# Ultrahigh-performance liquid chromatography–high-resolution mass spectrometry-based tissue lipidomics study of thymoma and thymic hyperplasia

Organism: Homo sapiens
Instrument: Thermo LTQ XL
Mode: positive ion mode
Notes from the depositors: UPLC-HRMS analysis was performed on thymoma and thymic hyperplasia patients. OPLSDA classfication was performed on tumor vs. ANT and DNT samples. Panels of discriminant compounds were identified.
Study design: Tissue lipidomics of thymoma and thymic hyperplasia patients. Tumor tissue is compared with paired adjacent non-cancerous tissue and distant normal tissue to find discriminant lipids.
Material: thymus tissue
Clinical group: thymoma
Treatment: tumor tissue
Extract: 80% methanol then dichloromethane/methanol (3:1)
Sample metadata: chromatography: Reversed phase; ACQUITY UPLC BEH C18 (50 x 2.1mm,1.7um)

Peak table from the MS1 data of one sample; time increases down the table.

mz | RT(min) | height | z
886.575 | 6.11 | 1.5e4 | 1
719.597 | 6.11 | 1.2e4 | 1
878.572 | 6.12 | 1.1e5 | 1
631.494 | 6.12 | 4.8e4 | 1
241.252 | 6.14 | 1.2e5 | 1
766.572 | 6.14 | 4.2e4 | 1
586.436 | 6.14 | 2.8e4 | 1
445.366 | 6.16 | 1.0e5 | 1
429.371 | 6.16 | 2.5e4 | -
790.574 | 6.17 | 8.4e4 | 1
756.533 | 6.17 | 2.0e4 | 1
756.591 | 6.17 | 1.3e4 | 1
266.284 | 6.19 | 3.8e4 | 1
806.476 | 6.20 | 3.3e4 | -
760.510 | 6.20 | 3.2e4 | 1
842.586 | 6.20 | 2.1e4 | 1
1194.815 | 6.22 | 1.2e5 | 1
808.552 | 6.22 | 5.4e4 | 1
808.614 | 6.22 | 4.7e4 | -
806.418 | 6.22 | 2.6e4 | -
807.529 | 6.23 | 7.2e4 | -
806.905 | 6.23 | 1.7e4 | 2
309.314 | 6.23 | 1.5e4 | -
806.315 | 6.23 | 1.4e4 | 2
807.623 | 6.25 | 3.5e4 | 1
806.357 | 6.25 | 2.4e4 | 3
747.561 | 6.25 | 2.2e4 | -
806.289 | 6.25 | 1.8e4 | 2
198.677 | 6.25 | 1.7e4 | -
848.611 | 6.25 | 1.6e4 | -
923.537 | 6.25 | 1.6e4 | 1
806.878 | 6.25 | 1.2e4 | 3
806.180 | 6.25 | 1.2e4 | -
807.603 | 6.26 | 1.1e5 | 1
806.343 | 6.26 | 2.4e4 | 3
806.792 | 6.26 | 2.1e4 | 1
201.770 | 6.26 | 2.0e4 | -
201.895 | 6.26 | 1.9e4 | -
806.809 | 6.26 | 1.9e4 | 2
806.306 | 6.26 | 1.6e4 | 2
807.420 | 6.26 | 1.5e4 | -
429.190 | 6.26 | 1.2e4 | -
806.950 | 6.26 | 1.2e4 | -
820.580 | 6.28 | 4.6e4 | 1
201.645 | 6.28 | 4.1e4 | 2
764.556 | 6.28 | 3.9e4 | 1
807.642 | 6.28 | 3.6e4 | 1
196.795 | 6.28 | 2.6e4 | -
807.462 | 6.28 | 2.5e4 | 1
810.569 | 6.28 | 2.1e4 | -
806.324 | 6.28 | 1.9e4 | 3
198.682 | 6.28 | 1.7e4 | -
806.843 | 6.28 | 1.6e4 | 2
806.235 | 6.28 | 1.4e4 | 1
794.718 | 6.28 | 1.3e4 | -
791.541 | 6.29 | 1.9e4 | -
806.826 | 6.29 | 1.5e4 | 2
806.227 | 6.29 | 1.5e4 | 1
806.191 | 6.29 | 1.4e4 | -
806.262 | 6.29 | 1.4e4 | 2
806.869 | 6.29 | 1.3e4 | 3
878.615 | 6.31 | 4.7e4 | 1
807.489 | 6.31 | 2.9e4 | 1
806.298 | 6.31 | 1.6e4 | 2
806.835 | 6.31 | 1.6e4 | 1
806.861 | 6.31 | 1.3e4 | 3
806.100 | 6.31 | 1.2e4 | -
806.518 | 6.32 | 5.7e4 | -
828.546 | 6.32 | 5.4e4 | 1
922.534 | 6.32 | 2.9e4 | -
806.695 | 6.32 | 2.4e4 | -
807.482 | 6.32 | 2.3e4 | 1
806.246 | 6.32 | 1.7e4 | 2
198.684 | 6.32 | 1.5e4 | -
817.556 | 6.32 | 1.4e4 | 2
805.572 | 6.32 | 1.3e4 | -
806.453 | 6.34 | 3.6e4 | -
806.374 | 6.34 | 2.0e4 | -
832.661 | 6.34 | 1.7e4 | 1
576.548 | 6.35 | 1.1e5 | 1
691.572 | 6.35 | 2.6e4 | -
196.791 | 6.35 | 2.3e4 | -
786.527 | 6.35 | 1.3e4 | 1
208.148 | 6.35 | 1.2e4 | -
764.542 | 6.37 | 3.0e4 | 1
746.510 | 6.37 | 1.4e4 | 1
778.573 | 6.39 | 2.2e4 | 1
726.504 | 6.39 | 1.3e4 | 1
1024.673 | 6.40 | 8.9e4 | 1
832.558 | 6.40 | 4.6e4 | -
832.547 | 6.40 | 3.9e4 | 1
833.614 | 6.40 | 2.5e4 | -
1041.700 | 6.40 | 2.0e4 | 1
858.559 | 6.40 | 1.3e4 | 1
832.649 | 6.40 | 1.2e4 | -
884.612 | 6.42 | 3.9e4 | 1
790.556 | 6.42 | 2.8e4 | 1
854.563 | 6.43 | 1.6e4 | -
111.091 | 6.45 | 1.7e4 | -
878.572 | 6.46 | 9.5e4 | 1
555.544 | 6.46 | 7.7e4 | 1
832.633 | 6.46 | 1.9e4 | 1
429.403 | 6.46 | 1.9e4 | 1
818.602 | 6.46 | 1.4e4 | 1
145.169 | 6.48 | 2.8e4 | -
115.122 | 6.48 | 2.2e4 | -
492.474 | 6.48 | 1.5e4 | 1
752.519 | 6.49 | 1.4e4 | -
809.566 | 6.49 | 1.4e4 | -
602.563 | 6.49 | 1.2e4 | -
196.791 | 6.53 | 1.7e4 | -
725.552 | 6.54 | 5.4e4 | 1
734.508 | 6.54 | 1.2e4 | -
706.517 | 6.56 | 4.9e4 | -
773.535 | 6.56 | 4.8e4 | 1
766.571 | 6.56 | 4.6e4 | 1
703.459 | 6.56 | 3.3e4 | -
704.660 | 6.56 | 1.9e4 | -
703.798 | 6.56 | 1.6e4 | 2
703.869 | 6.56 | 1.3e4 | -
816.586 | 6.56 | 1.3e4 | 1
704.598 | 6.57 | 1.1e5 | 1
703.534 | 6.57 | 9.0e4 | -
703.482 | 6.57 | 4.3e4 | 1
703.644 | 6.57 | 4.2e4 | -
705.560 | 6.57 | 2.4e4 | -
703.429 | 6.57 | 2.2e4 | 3
716.552 | 6.57 | 1.6e4 | 2
1066.830 | 6.57 | 1.4e4 | 2
703.520 | 6.59 | 8.6e4 | 1
715.548 | 6.59 | 3.9e4 | 2
796.581 | 6.59 | 3.8e4 | 1
708.557 | 6.59 | 2.9e4 | 1
706.487 | 6.59 | 1.7e4 | 1
703.361 | 6.59 | 1.6e4 | 3
1066.844 | 6.59 | 1.2e4 | -
705.539 | 6.59 | 1.2e4 | -
703.633 | 6.60 | 8.2e4 | 1
703.512 | 6.60 | 7.3e4 | 1
704.517 | 6.60 | 3.1e4 | 1
703.412 | 6.60 | 2.6e4 | 3
703.402 | 6.60 | 2.2e4 | 3
176.021 | 6.60 | 1.9e4 | -
703.876 | 6.60 | 1.7e4 | 2
703.925 | 6.60 | 1.6e4 | 2
156.240 | 6.60 | 1.6e4 | -
703.332 | 6.60 | 1.5e4 | 2
704.457 | 6.60 | 1.5e4 | -
703.272 | 6.60 | 1.4e4 | -
703.297 | 6.60 | 1.2e4 | 2
703.884 | 6.60 | 1.2e4 | -
156.352 | 6.60 | 1.2e4 | -
196.792 | 6.62 | 2.7e4 | -
685.563 | 6.62 | 1.8e4 | -
752.554 | 6.62 | 1.6e4 | 1
703.813 | 6.62 | 1.5e4 | 2
703.820 | 6.62 | 1.2e4 | 3
704.546 | 6.63 | 1.1e5 | 1
175.896 | 6.63 | 4.1e4 | 2
707.565 | 6.63 | 2.5e4 | -
890.570 | 6.63 | 2.3e4 | 1
707.508 | 6.63 | 1.9e4 | -
703.340 | 6.63 | 1.4e4 | 2
703.953 | 6.63 | 1.2e4 | 2
776.578 | 6.65 | 9.1e4 | 1
704.529 | 6.65 | 2.7e4 | -
704.495 | 6.65 | 2.0e4 | -
176.146 | 6.65 | 1.7e4 | -
703.253 | 6.65 | 1.3e4 | -
703.438 | 6.66 | 3.1e4 | -
703.749 | 6.66 | 2.0e4 | -
703.318 | 6.66 | 1.8e4 | 2
703.368 | 6.66 | 1.2e4 | 3
703.932 | 6.66 | 1.2e4 | 2
766.539 | 6.68 | 2.9e4 | 1
703.304 | 6.68 | 1.8e4 | 1
703.639 | 6.69 | 6.2e4 | 1
706.563 | 6.69 | 2.7e4 | -
703.685 | 6.69 | 2.5e4 | -
755.050 | 6.69 | 2.1e4 | 2
748.525 | 6.71 | 5.4e4 | 1
185.376 | 6.71 | 2.4e4 | -
732.520 | 6.71 | 2.1e4 | 1
768.590 | 6.71 | 1.5e4 | -
185.492 | 6.71 | 1.2e4 | -
862.621 | 6.72 | 1.1e5 | 1
783.459 | 6.72 | 3.5e4 | -
196.798 | 6.72 | 1.4e4 | -
804.546 | 6.74 | 4.3e4 | -
703.525 | 6.74 | 3.2e4 | -
785.613 | 6.74 | 1.7e4 | -
794.058 | 6.74 | 1.6e4 | -
784.064 | 6.74 | 1.6e4 | -
784.977 | 6.74 | 1.2e4 | -
783.070 | 6.75 | 2.2e4 | 1
784.723 | 6.75 | 1.6e4 | -
784.840 | 6.75 | 1.3e4 | -
198.673 | 6.75 | 1.3e4 | -
241.416 | 6.75 | 1.2e4 | -
785.755 | 6.75 | 1.2e4 | -
782.481 | 6.77 | 8.7e4 | 1
782.424 | 6.77 | 6.3e4 | 1
783.483 | 6.77 | 4.6e4 | 1
782.296 | 6.77 | 3.3e4 | -
783.362 | 6.77 | 2.8e4 | 2
783.906 | 6.77 | 2.8e4 | 1
783.422 | 6.77 | 2.7e4 | 1
782.932 | 6.77 | 2.6e4 | 2
784.798 | 6.77 | 2.6e4 | -
198.685 | 6.77 | 2.4e4 | -
782.168 | 6.77 | 2.2e4 | -
783.200 | 6.77 | 2.0e4 | -
783.884 | 6.77 | 1.7e4 | -
776.252 | 6.77 | 1.5e4 | -
198.676 | 6.77 | 1.5e4 | -
781.987 | 6.77 | 1.4e4 | -
782.333 | 6.78 | 3.6e4 | 1
782.284 | 6.78 | 3.1e4 | 2
782.957 | 6.78 | 2.8e4 | 2
782.254 | 6.78 | 2.8e4 | 1
782.212 | 6.78 | 2.5e4 | -
784.707 | 6.78 | 2.4e4 | -
782.142 | 6.78 | 2.1e4 | 1
783.800 | 6.78 | 2.1e4 | 2
818.601 | 6.78 | 2.1e4 | -
781.975 | 6.78 | 2.0e4 | 3
782.973 | 6.78 | 2.0e4 | -
785.102 | 6.78 | 1.9e4 | -
623.479 | 6.78 | 1.7e4 | -
783.007 | 6.78 | 1.7e4 | 1
864.627 | 6.78 | 1.6e4 | -
783.817 | 6.78 | 1.6e4 | 3
782.005 | 6.78 | 1.5e4 | -
784.889 | 6.78 | 1.5e4 | -
721.583 | 6.78 | 1.4e4 | 1
782.161 | 6.78 | 1.4e4 | -
196.712 | 6.78 | 1.3e4 | -
818.048 | 6.78 | 1.2e4 | -
195.645 | 6.80 | 8.5e4 | 2
784.600 | 6.80 | 7.3e4 | -
195.770 | 6.80 | 5.2e4 | -
783.404 | 6.80 | 3.5e4 | 3
174.018 | 6.80 | 3.5e4 | -
782.243 | 6.80 | 3.2e4 | -
782.182 | 6.80 | 3.2e4 | -
782.890 | 6.80 | 3.1e4 | -
782.845 | 6.80 | 3.0e4 | 1
782.982 | 6.80 | 2.6e4 | 3
781.572 | 6.80 | 2.4e4 | 2
784.965 | 6.80 | 2.1e4 | -
784.687 | 6.80 | 2.1e4 | 2
782.966 | 6.80 | 2.1e4 | -
785.088 | 6.80 | 1.8e4 | -
965.652 | 6.80 | 1.7e4 | -
788.966 | 6.80 | 1.6e4 | -
784.877 | 6.80 | 1.5e4 | -
784.238 | 6.80 | 1.4e4 | 2
820.521 | 6.80 | 1.3e4 | -
785.317 | 6.80 | 1.2e4 | -
196.792 | 6.81 | 5.5e4 | -
198.681 | 6.81 | 4.0e4 | -
782.325 | 6.81 | 3.2e4 | 2
782.226 | 6.81 | 2.4e4 | 1
782.152 | 6.81 | 2.2e4 | 1
783.131 | 6.81 | 2.0e4 | -
782.906 | 6.81 | 2.0e4 | 3
898.534 | 6.81 | 1.9e4 | -
782.950 | 6.81 | 1.7e4 | -
782.068 | 6.81 | 1.7e4 | -
781.940 | 6.81 | 1.2e4 | 3
782.472 | 6.83 | 1.0e5 | 1
782.723 | 6.83 | 5.9e4 | 1
782.828 | 6.83 | 5.2e4 | 1
782.350 | 6.83 | 3.9e4 | 3
195.895 | 6.83 | 3.9e4 | -
785.116 | 6.83 | 3.3e4 | 1
783.017 | 6.83 | 2.3e4 | 1
782.216 | 6.83 | 2.1e4 | -
783.215 | 6.83 | 2.1e4 | -
782.918 | 6.83 | 1.9e4 | 2
782.017 | 6.83 | 1.7e4 | -
782.053 | 6.83 | 1.6e4 | -
783.114 | 6.83 | 1.4e4 | 3
788.587 | 6.83 | 1.4e4 | -
785.235 | 6.83 | 1.4e4 | 2
784.363 | 6.83 | 1.3e4 | -
785.044 | 6.83 | 1.2e4 | 2
782.440 | 6.84 | 7.0e4 | 1
716.565 | 6.84 | 6.0e4 | 1
782.376 | 6.84 | 5.1e4 | 3
782.775 | 6.84 | 4.9e4 | 1
782.308 | 6.84 | 3.1e4 | 2
776.623 | 6.84 | 1.5e4 | -
783.094 | 6.84 | 1.4e4 | -
808.536 | 6.86 | 4.3e4 | -
782.202 | 6.86 | 2.3e4 | -
782.998 | 6.86 | 2.1e4 | -
781.995 | 6.86 | 1.4e4 | -
782.030 | 6.86 | 1.3e4 | -
783.644 | 6.87 | 6.5e4 | -
729.589 | 6.87 | 5.5e4 | 1
273.493 | 6.87 | 3.9e4 | -
783.052 | 6.87 | 2.9e4 | -
429.195 | 6.87 | 2.4e4 | -
782.103 | 6.87 | 2.0e4 | -
783.962 | 6.87 | 1.7e4 | -
782.085 | 6.87 | 1.7e4 | -
899.538 | 6.87 | 1.7e4 | -
785.056 | 6.87 | 1.5e4 | -
823.598 | 6.87 | 1.4e4 | -
782.678 | 6.89 | 1.0e5 | 1
782.457 | 6.89 | 7.2e4 | 1
783.475 | 6.89 | 5.9e4 | 1
783.677 | 6.89 | 5.2e4 | -
785.595 | 6.89 | 4.2e4 | -
782.262 | 6.89 | 3.3e4 | 2
198.679 | 6.89 | 3.3e4 | -
782.863 | 6.89 | 2.0e4 | -
783.808 | 6.89 | 1.9e4 | -
783.041 | 6.89 | 1.9e4 | -
783.250 | 6.89 | 1.9e4 | -
808.712 | 6.89 | 1.8e4 | -
783.840 | 6.89 | 1.7e4 | 2
782.095 | 6.89 | 1.6e4 | -
782.041 | 6.89 | 1.4e4 | -
783.139 | 6.89 | 1.4e4 | -
190.755 | 6.89 | 1.2e4 | -
783.619 | 6.90 | 1.0e5 | -
783.723 | 6.90 | 3.0e4 | -
808.518 | 6.91 | 6.8e4 | -
808.644 | 6.91 | 5.6e4 | 1
784.610 | 6.91 | 5.3e4 | -
809.635 | 6.91 | 4.2e4 | -
809.648 | 6.91 | 2.9e4 | -
198.857 | 6.91 | 2.7e4 | -
791.553 | 6.91 | 2.7e4 | -
176.685 | 6.91 | 2.6e4 | -
808.465 | 6.91 | 2.4e4 | -
176.797 | 6.91 | 2.2e4 | -
722.511 | 6.91 | 1.9e4 | -
809.693 | 6.91 | 1.8e4 | -
965.683 | 6.91 | 1.7e4 | -
782.128 | 6.91 | 1.6e4 | -
785.435 | 6.91 | 1.4e4 | -
784.005 | 6.91 | 1.4e4 | -
783.213 | 6.91 | 1.3e4 | -
283.741 | 6.93 | 5.1e4 | -
792.573 | 6.93 | 3.3e4 | -
830.563 | 6.93 | 2.9e4 | -
782.855 | 6.93 | 2.4e4 | -
809.719 | 6.93 | 1.6e4 | -
198.691 | 6.93 | 1.6e4 | -
198.985 | 6.93 | 1.3e4 | -
196.873 | 6.93 | 1.2e4 | -
196.795 | 6.94 | 5.1e4 | -
202.148 | 6.94 | 4.2e4 | -
809.666 | 6.94 | 2.8e4 | -
202.399 | 6.94 | 2.1e4 | -
783.823 | 6.94 | 2.0e4 | -
808.842 | 6.94 | 1.9e4 | -
732.486 | 6.94 | 1.8e4 | -
732.616 | 6.94 | 1.7e4 | -
742.573 | 6.94 | 1.6e4 | -
198.979 | 6.94 | 1.5e4 | -
754.573 | 6.96 | 3.9e4 | 1
822.596 | 6.96 | 3.0e4 | -
782.875 | 6.96 | 2.2e4 | -
884.612 | 6.96 | 2.1e4 | 1
429.206 | 6.96 | 2.0e4 | -
784.678 | 6.96 | 1.5e4 | -
241.430 | 6.96 | 1.3e4 | -
808.824 | 6.96 | 1.2e4 | -
782.683 | 6.97 | 5.9e4 | -
808.703 | 6.97 | 3.9e4 | 1
808.459 | 6.97 | 3.6e4 | 1
808.678 | 6.97 | 3.4e4 | 1
808.721 | 6.97 | 3.1e4 | -
808.443 | 6.97 | 2.9e4 | 1
808.802 | 6.97 | 1.8e4 | -
808.631 | 6.99 | 7.4e4 | -
782.506 | 6.99 | 5.8e4 | -
196.798 | 6.99 | 2.3e4 | -
810.626 | 6.99 | 2.3e4 | -
809.516 | 6.99 | 1.9e4 | -
808.771 | 6.99 | 1.3e4 | -
771.571 | 6.99 | 1.2e4 | -
808.660 | 7.00 | 5.7e4 | -
732.517 | 7.00 | 3.9e4 | 1
808.500 | 7.00 | 3.7e4 | 1
661.525 | 7.00 | 1.4e4 | -
928.586 | 7.02 | 9.9e4 | 1
809.612 | 7.02 | 9.5e4 | -
732.527 | 7.02 | 6.2e4 | 1
732.575 | 7.02 | 5.9e4 | 1
816.549 | 7.02 | 5.5e4 | 1
782.626 | 7.02 | 4.7e4 | -
904.586 | 7.02 | 4.3e4 | 1
832.580 | 7.02 | 3.6e4 | -
780.587 | 7.02 | 2.8e4 | 1
810.558 | 7.02 | 2.5e4 | -
